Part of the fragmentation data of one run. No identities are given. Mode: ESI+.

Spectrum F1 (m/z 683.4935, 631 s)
<pre>
126.066, 14
175.039, 13
177.067, 15
200.119, 15
210.085, 16
228.088, 14
250.215, 14
262.177, 17
265.067, 16
276.138, 19
288.123, 14
306.129, 28
308.152, 14
317.224, 26
335.220, 17
380.807, 15
391.275, 20
392.290, 14
423.780, 16
430.303, 13
495.260, 15
519.365, 90
519.458, 14
520.372, 38
521.379, 16
571.382, 13
591.411, 15
607.388, 14
608.433, 16
626.437, 18
663.463, 13
664.435, 15
678.963, 13
680.472, 15
681.424, 14
683.494, 100
</pre>

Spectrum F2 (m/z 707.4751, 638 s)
<pre>
109.111, 12
168.101, 13
177.121, 14
195.095, 16
197.074, 14
233.078, 12
235.168, 15
246.151, 13
253.079, 12
257.169, 12
257.229, 12
267.208, 12
273.207, 14
279.090, 12
286.824, 15
295.186, 13
323.162, 13
334.120, 13
337.209, 12
373.934, 14
382.221, 12
382.257, 12
393.318, 12
426.227, 14
434.972, 13
438.237, 14
507.370, 13
520.361, 14
534.355, 17
567.958, 12
595.348, 17
646.460, 50
663.238, 13
705.445, 24
705.807, 12
707.475, 100
</pre>

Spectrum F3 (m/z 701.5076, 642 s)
<pre>
97.064, 5
115.073, 6
127.072, 5
203.060, 5
203.131, 6
206.137, 6
225.959, 7
248.126, 7
258.890, 5
263.013, 5
274.197, 5
287.141, 5
305.177, 5
359.044, 5
400.224, 5
410.070, 5
412.275, 5
416.204, 6
444.786, 7
459.257, 5
459.322, 14
476.134, 5
478.244, 5
505.335, 5
515.326, 5
527.390, 5
555.549, 5
581.372, 6
589.379, 7
590.386, 8
597.443, 6
698.450, 11
698.942, 10
699.064, 6
699.947, 5
701.510, 100
</pre>

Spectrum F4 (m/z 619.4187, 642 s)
<pre>
77.036, 8
185.149, 10
209.087, 10
220.946, 10
227.090, 11
242.283, 9
244.013, 13
250.144, 11
263.190, 10
283.267, 8
294.132, 9
297.829, 10
323.309, 11
329.194, 9
363.249, 9
383.334, 9
415.118, 9
428.772, 10
443.320, 8
451.219, 8
455.185, 11
476.967, 8
486.702, 11
492.556, 13
507.293, 10
534.586, 8
559.513, 10
585.771, 10
594.414, 8
604.303, 12
616.457, 9
616.582, 14
617.404, 25
617.459, 9
617.915, 8
619.419, 100
</pre>

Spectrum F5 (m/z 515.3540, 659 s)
<pre>
131.026, 9
161.012, 11
197.119, 9
209.081, 11
217.846, 13
231.055, 14
231.143, 13
259.075, 11
262.149, 11
283.112, 10
284.254, 10
289.107, 14
312.934, 12
318.795, 9
319.786, 12
343.218, 11
344.991, 11
349.228, 13
355.711, 10
371.256, 10
379.188, 10
381.801, 10
386.668, 10
401.059, 13
406.191, 15
433.327, 10
469.416, 10
470.330, 10
472.414, 12
476.441, 10
483.312, 11
489.824, 14
513.373, 10
513.411, 16
513.490, 12
515.354, 100
</pre>

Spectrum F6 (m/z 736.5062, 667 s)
<pre>
100.082, 19
117.100, 23
171.161, 20
184.082, 20
186.118, 21
189.890, 18
195.108, 27
223.131, 18
231.163, 18
239.098, 32
255.087, 20
257.101, 61
258.160, 20
261.158, 19
266.853, 18
282.086, 19
283.108, 19
296.118, 22
311.992, 21
324.116, 18
328.929, 20
331.219, 21
371.174, 20
380.244, 20
391.253, 20
450.213, 20
478.025, 18
676.525, 22
724.901, 20
729.565, 20
733.479, 38
733.990, 34
734.505, 100
734.622, 19
734.987, 22
736.508, 88
</pre>

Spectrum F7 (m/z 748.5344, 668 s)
<pre>
105.093, 8
200.094, 7
216.919, 8
228.089, 9
266.834, 7
273.180, 7
277.213, 5
312.154, 7
317.105, 6
358.225, 6
359.225, 5
397.175, 6
415.198, 7
418.258, 5
442.279, 9
443.284, 6
452.288, 7
452.347, 6
463.299, 6
481.313, 5
524.331, 6
537.075, 6
554.878, 6
636.332, 6
636.403, 8
666.521, 12
668.552, 7
688.506, 27
689.431, 6
689.512, 26
689.590, 7
690.486, 5
690.536, 6
745.167, 7
746.549, 7
748.534, 100
</pre>

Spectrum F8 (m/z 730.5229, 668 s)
<pre>
115.072, 11
119.010, 7
157.119, 9
173.151, 7
197.077, 8
200.088, 7
211.057, 8
233.078, 9
237.081, 10
239.092, 12
291.153, 10
294.138, 8
337.143, 7
345.209, 9
352.233, 8
363.002, 7
365.192, 8
371.244, 9
373.246, 7
392.199, 8
418.246, 7
435.295, 8
476.402, 10
507.383, 7
616.390, 7
618.399, 11
619.407, 8
621.403, 7
622.396, 9
629.476, 8
675.441, 8
686.444, 12
724.363, 8
727.990, 7
728.517, 16
730.523, 100
</pre>

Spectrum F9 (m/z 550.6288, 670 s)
<pre>
94.066, 8
103.009, 10
111.082, 9
115.087, 10
137.054, 9
180.129, 9
185.986, 9
204.087, 8
204.133, 13
216.923, 8
219.024, 8
233.075, 9
255.133, 9
269.151, 8
278.191, 9
297.321, 9
298.275, 8
313.183, 21
327.987, 8
334.270, 10
381.786, 8
385.220, 8
409.906, 8
419.202, 8
431.373, 8
436.279, 8
466.841, 9
483.375, 8
491.353, 10
494.380, 12
513.194, 9
547.379, 8
547.431, 9
548.334, 9
548.557, 9
550.633, 100
</pre>

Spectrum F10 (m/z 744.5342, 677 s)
<pre>
68.068, 10
87.044, 14
88.050, 10
97.062, 12
108.091, 14
117.096, 16
213.144, 14
216.144, 10
222.977, 10
229.140, 13
241.146, 11
258.943, 13
269.113, 10
273.176, 14
289.123, 11
319.210, 11
329.142, 10
331.852, 13
355.046, 15
359.220, 10
378.266, 10
407.260, 11
423.264, 11
438.293, 11
452.278, 10
456.070, 10
457.255, 10
461.076, 11
468.722, 13
496.342, 11
603.407, 13
632.410, 13
682.842, 12
719.490, 12
742.522, 19
744.538, 100
</pre>

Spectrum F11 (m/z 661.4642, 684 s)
<pre>
125.097, 15
148.938, 25
153.095, 18
155.866, 21
163.110, 17
165.079, 18
175.042, 18
179.973, 19
184.892, 18
203.026, 15
216.928, 19
233.202, 16
247.097, 21
251.094, 17
257.121, 18
287.167, 15
295.192, 20
296.170, 18
297.211, 18
311.059, 20
315.221, 17
323.015, 17
370.257, 20
385.245, 18
391.302, 19
439.211, 15
456.801, 16
507.324, 16
549.328, 25
583.674, 24
592.317, 20
593.445, 17
601.452, 20
658.502, 29
659.577, 15
661.459, 100
</pre>

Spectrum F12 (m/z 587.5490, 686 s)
<pre>
122.026, 12
143.114, 14
149.103, 12
194.025, 12
208.900, 10
210.114, 11
216.924, 33
221.005, 17
223.878, 12
226.940, 15
233.114, 10
254.961, 14
261.149, 10
281.296, 12
282.070, 11
301.956, 11
305.204, 12
310.324, 12
321.135, 11
343.225, 16
390.980, 13
417.047, 10
438.299, 10
445.247, 12
450.995, 10
464.181, 11
475.010, 11
486.381, 12
487.122, 16
549.422, 15
584.395, 15
584.544, 11
585.179, 10
585.385, 10
585.597, 10
587.548, 100
</pre>

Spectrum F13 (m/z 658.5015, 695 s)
<pre>
109.110, 3
113.136, 3
125.059, 3
139.114, 3
225.071, 6
226.072, 3
289.165, 4
297.218, 3
305.173, 3
306.247, 3
316.213, 3
364.989, 3
371.157, 3
374.857, 3
378.201, 3
388.049, 3
388.251, 3
418.289, 3
427.098, 3
434.248, 3
489.327, 3
533.323, 3
544.361, 19
546.374, 21
546.460, 4
547.371, 6
547.425, 4
548.086, 3
549.342, 4
595.519, 3
601.452, 6
602.447, 5
612.796, 3
655.433, 3
656.487, 40
658.501, 100
</pre>

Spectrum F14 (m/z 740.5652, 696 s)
<pre>
87.046, 45
107.973, 87
115.081, 57
117.094, 46
140.069, 45
175.145, 46
229.144, 79
233.169, 48
242.974, 44
257.167, 76
273.177, 100
308.148, 87
316.701, 56
320.213, 53
320.872, 44
335.688, 56
368.912, 45
371.221, 49
388.931, 44
421.239, 44
427.250, 45
436.270, 51
453.959, 48
459.222, 45
461.158, 46
467.816, 44
470.377, 45
473.266, 45
473.980, 50
491.837, 51
557.090, 52
563.372, 45
567.522, 52
609.513, 58
616.418, 47
740.564, 91
</pre>

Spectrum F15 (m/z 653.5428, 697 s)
<pre>
119.046, 27
142.088, 23
150.090, 31
168.108, 20
173.038, 26
179.081, 28
192.137, 81
207.067, 43
215.195, 27
218.112, 23
225.078, 44
226.948, 21
243.947, 29
247.171, 22
254.209, 23
262.109, 26
264.121, 100
265.129, 22
265.287, 21
280.118, 64
282.135, 51
282.306, 21
324.051, 30
353.797, 25
355.185, 23
355.294, 20
361.212, 25
370.238, 20
372.161, 26
432.243, 20
441.216, 27
453.162, 26
540.105, 21
544.358, 64
557.521, 24
595.499, 21
</pre>

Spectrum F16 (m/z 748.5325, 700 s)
<pre>
124.088, 10
135.001, 10
144.109, 11
189.165, 10
226.958, 11
233.184, 12
263.154, 11
279.006, 10
294.216, 12
294.939, 16
301.796, 10
302.138, 10
309.148, 14
321.213, 10
359.198, 12
371.171, 11
392.935, 14
411.108, 10
460.274, 16
485.206, 15
515.329, 10
536.890, 11
542.663, 10
554.408, 10
555.391, 11
576.287, 11
657.948, 11
668.546, 11
688.514, 30
689.336, 12
689.515, 32
690.516, 11
693.177, 12
745.543, 14
746.539, 14
748.529, 100
</pre>

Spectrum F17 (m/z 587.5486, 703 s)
<pre>
80.947, 13
83.087, 10
109.100, 10
134.019, 12
135.008, 11
171.814, 11
175.137, 11
189.010, 13
216.928, 11
218.080, 11
221.005, 16
226.961, 11
249.088, 10
270.980, 14
271.114, 13
307.222, 10
309.204, 13
310.022, 9
311.298, 10
326.939, 10
328.306, 12
329.153, 13
333.143, 13
342.713, 9
346.273, 11
352.206, 11
403.012, 9
420.117, 9
441.329, 10
476.336, 9
504.315, 11
518.335, 10
566.381, 13
585.284, 10
585.539, 11
587.549, 100
</pre>

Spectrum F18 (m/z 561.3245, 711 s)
<pre>
106.951, 15
107.965, 13
113.064, 16
136.004, 16
146.910, 14
158.961, 16
169.998, 13
184.890, 12
187.075, 12
190.047, 14
195.101, 13
206.893, 13
208.946, 15
220.202, 13
223.177, 14
242.278, 13
242.847, 12
243.284, 16
275.997, 14
289.142, 13
295.217, 15
310.310, 18
337.096, 14
357.141, 13
371.153, 14
401.374, 14
427.324, 15
447.213, 13
513.410, 12
513.456, 16
516.437, 12
522.544, 13
559.270, 14
559.379, 57
559.519, 88
561.328, 100
</pre>

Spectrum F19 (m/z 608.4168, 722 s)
<pre>
95.084, 4
140.905, 4
150.107, 4
171.010, 4
208.893, 4
218.931, 4
233.168, 3
242.279, 4
246.955, 4
282.314, 16
283.265, 4
283.319, 4
301.343, 4
310.105, 3
310.305, 5
313.992, 3
329.119, 4
341.054, 4
370.209, 4
371.181, 3
383.012, 4
404.284, 3
443.326, 3
463.310, 4
463.502, 4
490.266, 4
515.323, 3
520.570, 7
521.578, 3
534.115, 3
538.598, 11
573.335, 3
604.935, 3
605.396, 3
605.576, 4
608.417, 100
</pre>

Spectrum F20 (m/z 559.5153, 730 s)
<pre>
135.006, 14
139.949, 18
146.027, 17
148.992, 16
191.774, 18
204.914, 16
223.123, 13
226.957, 17
268.997, 14
294.933, 16
300.820, 14
310.982, 16
312.302, 13
319.214, 16
330.847, 16
336.799, 16
343.015, 14
349.878, 13
355.032, 16
355.062, 13
360.238, 16
363.161, 14
371.091, 14
381.110, 16
411.262, 13
421.230, 13
499.821, 13
513.377, 15
515.319, 19
538.056, 15
539.431, 14
556.428, 21
557.263, 16
557.445, 17
557.850, 18
559.516, 100
</pre>

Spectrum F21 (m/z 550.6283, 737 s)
<pre>
87.044, 11
115.115, 12
133.087, 12
133.976, 11
135.004, 10
145.087, 11
191.943, 10
195.143, 12
242.287, 11
260.951, 11
267.114, 11
270.098, 14
282.268, 16
286.986, 12
294.931, 10
306.130, 13
308.884, 12
311.064, 19
347.267, 11
360.014, 11
372.188, 11
381.216, 10
381.298, 12
407.483, 24
412.099, 12
413.294, 12
414.301, 10
424.089, 11
433.341, 18
464.054, 14
467.215, 16
509.415, 10
529.059, 13
547.478, 12
548.600, 13
550.634, 100
</pre>

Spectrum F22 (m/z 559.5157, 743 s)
<pre>
107.965, 20
123.082, 18
130.093, 19
143.071, 20
148.975, 21
176.027, 16
184.066, 17
208.891, 19
216.922, 26
220.955, 16
226.953, 18
232.102, 17
256.945, 20
259.002, 18
269.151, 19
282.979, 20
295.012, 20
310.156, 20
311.294, 18
331.183, 20
334.899, 18
357.148, 17
371.171, 32
372.989, 19
399.234, 16
421.145, 16
457.430, 16
458.275, 17
477.018, 19
477.313, 17
501.463, 17
515.314, 19
516.323, 16
540.074, 17
557.513, 29
559.518, 100
</pre>

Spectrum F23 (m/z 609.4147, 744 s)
<pre>
134.999, 10
137.035, 10
191.029, 10
216.919, 10
219.177, 13
243.290, 10
262.198, 13
270.306, 12
270.970, 23
271.111, 10
281.833, 12
282.315, 46
283.270, 12
283.326, 10
293.293, 10
311.301, 11
316.868, 11
341.192, 10
357.122, 10
375.361, 10
382.054, 11
383.170, 13
394.434, 10
425.210, 10
438.186, 10
445.276, 10
471.227, 11
487.131, 10
521.579, 14
538.585, 14
538.647, 17
565.000, 10
606.357, 12
606.469, 10
607.506, 11
609.413, 100
</pre>

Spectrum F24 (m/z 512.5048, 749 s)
<pre>
88.072, 22
89.060, 23
95.920, 30
135.163, 36
152.082, 28
162.996, 23
206.898, 24
216.920, 64
244.847, 24
257.274, 23
281.887, 23
282.281, 26
283.180, 23
284.023, 23
284.271, 26
325.152, 23
343.130, 27
344.217, 24
347.033, 30
348.260, 29
355.254, 29
356.987, 23
369.183, 25
371.161, 25
385.306, 26
403.316, 23
426.807, 23
432.013, 24
447.362, 36
457.040, 27
469.382, 23
507.536, 27
508.577, 24
509.316, 30
510.393, 24
512.505, 100
</pre>

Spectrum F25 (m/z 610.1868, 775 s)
<pre>
163.146, 11
221.088, 13
223.055, 10
239.093, 20
268.005, 10
270.317, 10
270.974, 10
274.151, 11
281.053, 13
282.313, 16
283.200, 12
283.322, 12
292.743, 12
299.062, 37
304.979, 13
305.938, 11
321.143, 11
355.069, 100
356.074, 49
357.067, 49
367.330, 12
368.863, 11
369.233, 11
373.078, 23
400.984, 12
413.007, 11
415.043, 27
415.122, 13
443.199, 10
489.052, 15
543.485, 11
554.027, 16
557.523, 10
607.837, 11
608.672, 25
610.186, 22
</pre>

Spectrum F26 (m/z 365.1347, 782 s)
<pre>
123.879, 66
131.003, 72
145.101, 66
157.078, 38
158.965, 100
160.039, 61
182.899, 63
183.184, 83
184.883, 86
223.015, 55
236.849, 79
241.074, 83
259.237, 42
280.322, 58
303.272, 72
305.057, 55
309.238, 62
318.287, 35
319.206, 35
322.210, 77
335.195, 72
363.167, 75
363.202, 76
</pre>

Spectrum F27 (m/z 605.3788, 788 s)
<pre>
87.043, 9
113.064, 12
148.897, 12
162.909, 8
173.213, 7
226.939, 10
243.283, 7
244.973, 7
257.136, 7
272.956, 7
277.080, 8
279.125, 10
282.318, 10
295.223, 8
300.003, 10
311.213, 10
343.220, 7
353.131, 8
373.157, 8
426.759, 7
437.432, 10
457.297, 11
469.376, 7
490.333, 8
525.391, 8
529.577, 9
530.882, 7
537.394, 100
537.480, 12
538.396, 34
538.586, 8
539.401, 8
539.887, 7
591.353, 7
603.423, 12
603.476, 8
</pre>

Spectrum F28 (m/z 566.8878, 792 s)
<pre>
85.081, 13
90.978, 33
92.980, 11
106.950, 11
117.852, 13
120.085, 10
158.964, 75
163.001, 10
174.958, 15
183.982, 11
226.224, 10
226.952, 100
227.956, 11
237.958, 10
240.233, 12
245.998, 14
268.059, 12
283.279, 11
294.937, 14
296.943, 11
311.299, 10
320.957, 11
328.093, 11
359.986, 10
362.850, 12
362.925, 12
363.123, 10
366.943, 12
373.322, 10
386.027, 12
425.131, 9
480.066, 9
485.394, 10
517.335, 12
548.443, 9
564.452, 11
</pre>

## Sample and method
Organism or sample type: Mus musculus
Mass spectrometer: maXis
Extract: ethanol-water (9:1)
Health: healthy
Method: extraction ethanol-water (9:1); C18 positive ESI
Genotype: specific pathogen free
Sex: female
Data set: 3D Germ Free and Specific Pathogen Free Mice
